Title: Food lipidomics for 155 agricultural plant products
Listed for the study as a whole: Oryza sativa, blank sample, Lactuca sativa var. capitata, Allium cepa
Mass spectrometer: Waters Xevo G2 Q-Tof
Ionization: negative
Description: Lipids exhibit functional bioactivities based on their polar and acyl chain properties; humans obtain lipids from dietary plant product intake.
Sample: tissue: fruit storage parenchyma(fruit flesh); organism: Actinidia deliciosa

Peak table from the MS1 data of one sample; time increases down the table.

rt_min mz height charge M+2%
0.07 176.841 8.7e2 - -
0.09 180.839 9.6e2 - -
0.10 176.844 9.7e2 - -
0.20 219.845 7.2e2 - -
0.22 377.087 5.3e3 - -
0.22 404.107 2.3e3 - -
0.22 176.843 1.0e3 - -
0.23 100.933 7.9e2 - -
0.23 180.839 6.4e2 - -
0.25 191.055 3.5e5 1 2
0.25 341.108 4.5e4 1 4
0.25 533.175 1.8e4 - -
0.25 179.055 1.1e4 - -
0.25 173.008 1.0e4 - -
0.25 113.023 8.2e3 - -
0.25 101.023 4.5e3 - -
0.25 129.018 1.7e3 1 -
0.25 117.017 1.4e3 - -
0.25 409.094 7.4e2 - -
0.25 219.049 6.4e2 - -
0.28 115.003 2.5e4 1 -
0.32 275.022 9.1e3 - -
0.32 391.070 2.2e3 1 -
0.32 331.948 1.2e3 - -
0.32 276.030 9.4e2 - -
0.35 191.019 3.6e4 1 -
0.35 111.008 1.7e4 - -
0.35 155.951 8.9e2 - -
0.40 199.939 8.0e2 - -
0.40 112.008 5.8e2 - -
0.50 435.954 1.1e3 - -
0.57 407.003 5.9e2 - -
0.58 447.960 9.6e2 - -
0.58 176.844 6.8e2 - -
0.64 155.953 5.7e2 - -
0.66 389.956 1.1e3 - -
0.67 178.843 1.2e3 - -
0.73 331.949 5.3e2 - -
0.75 178.840 1.1e3 - -
0.75 155.950 7.9e2 - -
0.76 199.943 5.3e2 - -
0.81 435.964 7.9e2 - -
0.81 447.965 1.1e3 - -
0.85 176.844 9.1e2 - -
0.89 447.959 8.5e2 - -
0.92 436.961 6.1e2 - -
0.95 435.959 6.9e2 - -
0.95 488.879 6.3e2 - -
0.95 183.947 5.8e2 - -
0.96 447.959 1.0e3 - -
1.04 199.938 6.0e2 - -
1.05 176.843 1.1e3 - -
1.06 447.961 1.1e3 1 -
1.10 324.707 6.0e2 - -
1.19 180.840 8.9e2 - -
1.19 173.009 7.1e2 - -
1.20 488.876 5.5e2 - -
1.21 389.958 9.5e2 - -
1.21 320.715 5.7e2 - -
1.24 435.955 5.4e2 - -
1.29 155.949 7.0e2 - -
1.29 405.030 5.7e2 - -
1.33 192.025 8.1e2 - -
1.34 389.960 1.1e3 - -
1.43 183.949 6.9e2 - -
1.43 129.019 5.4e2 - -
1.45 389.954 8.4e2 - -
1.46 435.962 6.1e2 - -
1.48 180.840 6.6e2 - -
1.50 183.945 6.4e2 - -
1.53 435.958 5.9e2 - -
1.56 176.841 1.1e3 - -
1.58 447.962 1.5e3 - -
1.62 666.064 1.6e3 1 -
1.63 100.931 5.6e2 - -
1.66 115.000 8.5e2 - -
1.68 173.008 5.6e2 - -
1.69 115.003 7.0e2 - -
1.69 666.058 9.3e2 - -
1.69 389.952 6.3e2 - -
1.70 176.844 1.2e3 - -
1.73 100.933 5.7e2 - -
1.75 192.022 6.2e2 - -
1.75 489.882 5.3e2 - -
1.77 180.839 8.2e2 - -
1.82 485.284 5.4e3 1 8
1.86 176.845 9.0e2 - -
1.87 192.029 6.7e2 - -
1.88 173.009 6.2e2 - -
1.89 435.955 6.1e2 - -
1.91 139.958 8.0e2 - -
1.93 100.934 5.6e2 - -
1.97 180.839 8.4e2 - -
1.97 129.018 6.0e2 - -
1.97 389.959 5.7e2 - -
1.98 112.010 5.5e2 - -
1.98 176.841 9.1e2 - -
1.99 133.014 1.1e3 - -
1.99 100.931 6.1e2 - -
2.02 193.025 5.8e2 - -
